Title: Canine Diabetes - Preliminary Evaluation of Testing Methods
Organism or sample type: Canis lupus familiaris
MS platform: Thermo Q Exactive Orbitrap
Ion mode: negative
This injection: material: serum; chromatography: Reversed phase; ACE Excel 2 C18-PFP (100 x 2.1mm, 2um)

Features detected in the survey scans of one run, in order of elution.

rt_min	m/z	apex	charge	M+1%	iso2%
8.87	267.0541	1.1e5	1	20	33
8.87	289.0360	9.5e4	1	15	31
8.87	201.1133	9.4e4	1	10	-
8.87	195.0661	1.7e5	1	11	-
8.87	361.0353	1.0e5	1	18	-
8.88	248.0926	1.3e5	1	15	-
8.88	188.0353	8.7e4	1	15	-
8.88	135.0452	1.9e5	-	-	-
8.88	159.1026	1.6e5	1	10	-
8.88	280.9930	4.5e5	1	12	96
8.88	261.1342	4.1e5	1	13	-
8.89	175.0974	1.4e5	1	9	-
8.89	236.0927	4.1e5	1	14	-
8.89	246.0882	1.0e5	1	14	-
8.90	93.0075	9.9e4	-	-	-
8.90	162.0196	1.0e5	1	12	-
8.92	405.0261	1.3e5	1	20	-
8.92	165.0192	1.0e5	1	11	-
8.93	361.2232	2.2e5	1	19	-
8.93	514.2842	1.0e5	1	28	8
8.94	159.0663	4.2e5	1	8	-
8.94	115.0764	3.9e5	1	9	-
8.95	291.0908	3.9e5	1	14	4
8.96	102.9566	5.1e5	-	-	-
8.96	304.9139	1.5e5	-	-	-
8.96	224.9355	8.5e4	-	-	-
8.97	119.9470	1.2e5	-	-	-
8.98	248.0928	1.2e5	1	15	-
8.98	232.9146	1.0e5	-	-	-
8.99	231.1237	1.0e5	1	12	-
9.00	129.9758	1.3e5	-	-	-
9.00	543.2810	9.6e4	1	30	-
9.00	185.0818	8.1e4	1	10	-
9.02	92.0250	1.5e5	1	6	-
9.02	173.0821	8.5e4	1	11	-
9.03	264.1240	1.8e5	1	14	-
9.03	98.0245	7.6e4	-	-	-
9.04	203.1290	1.0e5	1	11	-
9.06	306.0295	4.1e5	1	13	-
9.06	234.0302	3.9e5	1	13	32
